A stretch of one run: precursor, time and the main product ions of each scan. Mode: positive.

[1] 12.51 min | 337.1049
# Peak m/z  intensity [%]
337.1063  100
314.8766  12
335.2191  12
97.1083  11
125.0877  9
100.0702  9
319.2766  9
137.1155  8
288.8571  8
135.0074  8
177.1311  8
309.1774  8
335.0570  6

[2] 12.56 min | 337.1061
# Peak m/z  intensity [%]
337.1087  100
335.1821  14
319.2362  12
182.1248  8
85.1046  8
240.0662  8
232.8515  7
235.8799  7
94.9691  6
97.1257  4

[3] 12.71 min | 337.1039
# Peak m/z  intensity [%]
337.1052  100
335.1572  12
319.1603  11
185.0449  11
182.0788  11
289.1703  8
316.9994  8
246.1804  7
151.0976  7
238.8618  6
258.0659  6
233.1130  6
139.0552  4

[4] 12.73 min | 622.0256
# Peak m/z  intensity [%]
622.0300  100
264.2695  64
604.6014  34
619.3644  23
282.2801  17
605.6077  15
540.0043  9
620.3702  9
265.2744  8
586.5997  7
587.5886  6
331.9550  5
393.9712  5
283.2827  4
620.4306  4
253.2687  4
487.3382  4
618.3828  3

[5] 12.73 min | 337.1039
# Peak m/z  intensity [%]
337.1076  100
121.1086  15
335.3378  13
334.9084  13
293.2740  11
83.0862  10
145.1064  10
117.9524  8
214.9986  8
113.1283  7
264.8928  7
191.0657  7
334.1992  7
103.0766  6
335.2253  6
334.1071  5

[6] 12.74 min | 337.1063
# Peak m/z  intensity [%]
337.1033  100
335.1733  13
198.1850  11
212.2092  10
326.7508  10
199.1393  9
247.2423  9
335.2251  8
197.0246  8
271.0788  7
118.9648  7
238.1718  5

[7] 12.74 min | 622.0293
# Peak m/z  intensity [%]
622.0264  100
264.2709  99
604.6050  53
619.3645  27
605.6086  19
282.2796  19
265.2736  14
252.2702  13
620.3687  10
353.9596  6
262.2614  6
558.0204  6
340.3600  6
618.4141  5
586.5944  5
606.6002  5
246.9197  4
573.3674  4

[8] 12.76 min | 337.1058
# Peak m/z  intensity [%]
337.1056  100
335.2255  11
335.1510  9
85.0940  7
79.0500  6
335.1214  6
227.1664  6
282.1155  6
167.0361  5
335.2541  5
80.9455  4
286.9181  4
97.0957  3

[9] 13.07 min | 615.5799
# Peak m/z  intensity [%]
615.5805  100
81.9133  3
505.3581  2
111.1203  2
613.0783  2
174.0683  2
612.1886  2
269.9438  2
356.9930  2
500.3814  2
578.5366  1
251.0551  1
305.8246  1
309.1142  1
585.0255  1
432.9713  1
566.5693  1
241.2025  1

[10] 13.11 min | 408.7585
# Peak m/z  intensity [%]
163.0155  100
184.0780  77
181.0283  60
199.0065  58
339.1796  56
264.2686  41
124.9997  40
184.0590  40
357.1970  40
140.9981  39
189.0046  38
185.0173  37
313.2039  37
191.0203  34
106.9742  33
146.0234  33
267.1496  31
395.7760  31

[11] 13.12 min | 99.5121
# Peak m/z  intensity [%]
97.0081  100
78.9999  55
92.9465  47
88.0012  43
91.0872  43
98.0039  42

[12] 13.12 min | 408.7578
# Peak m/z  intensity [%]
357.1971  100
184.0744  99
203.0216  79
189.0031  47
79.0522  41
143.0036  35
367.1995  34
341.6516  29
406.3248  29
336.1761  28
283.1982  24
158.9980  24
339.1842  23
163.0210  22
199.0707  22
257.0872  20
87.0977  19
191.0219  19

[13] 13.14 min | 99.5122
# Peak m/z  intensity [%]
97.0093  100
99.5121  38
88.0025  22
98.0066  21
97.5149  10

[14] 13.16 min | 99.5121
# Peak m/z  intensity [%]
97.0083  100
88.0017  81
78.9982  29

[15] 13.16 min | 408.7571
# Peak m/z  intensity [%]
184.0737  100
264.2684  58
357.1915  39
339.1822  39
367.2054  36
407.2566  34
361.0348  31
398.3365  29
86.0940  28
152.9901  25
209.0801  25
200.9922  23
336.1901  22
167.0340  21
209.0190  20
176.9964  19
181.0251  19
160.9762  17

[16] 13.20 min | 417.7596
# Peak m/z  intensity [%]
163.0147  100
367.2123  79
173.0090  53
190.9999  53
189.0004  50
369.1892  50
297.1262  44
192.0117  43
332.2209  43
227.0440  41
259.0977  38
404.2853  38
145.0162  37
131.0841  35
331.1794  35
353.1688  35
382.2894  35
87.1009  34

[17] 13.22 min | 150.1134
# Peak m/z  intensity [%]
150.1118  100
99.0431  13
140.9529  8
134.0929  8
121.9502  7
135.1046  6
139.9680  5
126.9704  5

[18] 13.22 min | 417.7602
# Peak m/z  intensity [%]
240.0862  100
173.0112  98
349.1657  94
349.1931  88
395.2716  88
163.0105  83
399.7672  83
189.0124  75
350.1895  73
264.2694  69
406.2705  62
409.2663  58
173.0982  55
313.1597  50
368.2071  50
335.1372  48
339.2233  48
221.0686  45

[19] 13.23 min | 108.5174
# Peak m/z  intensity [%]
106.0168  100
98.0112  81
107.0169  56
97.0089  54
97.8836  33
80.9389  29

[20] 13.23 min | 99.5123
# Peak m/z  intensity [%]
97.0107  100
88.0056  23
89.0028  11
98.0053  9

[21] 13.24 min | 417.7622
# Peak m/z  intensity [%]
367.2027  100
125.0010  69
349.1847  62
372.2018  49
331.1821  41
163.0179  32
369.1870  32
368.2084  30
181.0101  28
95.0850  27
399.7713  26
191.0021  25
364.1909  25
193.0142  24
203.0228  23
339.2115  23
171.0302  22
289.9179  22

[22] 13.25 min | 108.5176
# Peak m/z  intensity [%]
98.0137  100
97.0097  43
100.0121  42
105.9990  26
85.0035  20

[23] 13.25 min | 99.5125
# Peak m/z  intensity [%]
97.0096  100
88.0045  34
98.0074  6
84.9457  5
92.9989  4
89.0017  4
96.9418  3
92.9404  3

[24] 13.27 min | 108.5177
# Peak m/z  intensity [%]
98.0132  100
97.0107  32
99.1031  20
97.9933  18
100.0136  17
96.0115  16
78.9955  16
106.1174  10
92.9463  10
103.9554  10
105.0018  9

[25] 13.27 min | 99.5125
# Peak m/z  intensity [%]
97.0095  100
88.0042  64
98.0080  18
96.9772  7
74.9371  5
76.9325  4
78.9993  4
97.9725  3

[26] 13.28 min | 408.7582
# Peak m/z  intensity [%]
354.1987  100
357.1917  77
86.0960  75
331.2141  71
339.1792  60
184.0759  58
174.9936  47
185.0159  47
367.1936  42
337.1932  40
189.0063  33
346.1911  33
125.0028  33
355.1897  29
140.9851  28
341.1781  24
157.0127  24
163.0152  24

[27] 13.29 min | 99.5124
# Peak m/z  intensity [%]
97.0102  100
88.0042  36
98.0077  12
74.9367  7
96.0133  6
93.0023  5
78.9963  5
88.9996  4
90.9450  3

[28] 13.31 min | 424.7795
# Peak m/z  intensity [%]
343.1964  100
424.7805  71
361.2081  53
339.2222  43
184.0701  40
180.9535  30
124.9999  29
86.0953  25
166.0623  24
371.3536  23
313.1988  22
314.2004  22
345.2130  21
331.2126  21
346.2055  21
215.0567  20
354.2052  20
362.1903  20

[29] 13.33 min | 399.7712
# Peak m/z  intensity [%]
339.2223  100
399.7684  50
331.2160  40
357.2300  36
313.2055  17
125.0002  12
340.2251  12
332.2220  10
163.0149  9
86.0959  9
349.2295  7
358.2377  7
387.7812  7
321.2066  6
104.1030  4
333.2138  4
198.9713  4
337.2018  4

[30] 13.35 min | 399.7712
# Peak m/z  intensity [%]
339.2213  100
357.2310  54
331.2163  38
399.7689  26
340.2260  16
321.2057  9
332.2230  8
86.0957  7
313.2052  6
163.0126  6
322.2164  5
358.2359  5
166.0637  5
380.2473  5
378.0324  4
184.0744  4
162.9515  4
337.2086  4

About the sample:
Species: Mus musculus
MS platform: Bruker impact HD (Q-TOF)
This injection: material: fetal liver; time: embryonic day 17.5
Project: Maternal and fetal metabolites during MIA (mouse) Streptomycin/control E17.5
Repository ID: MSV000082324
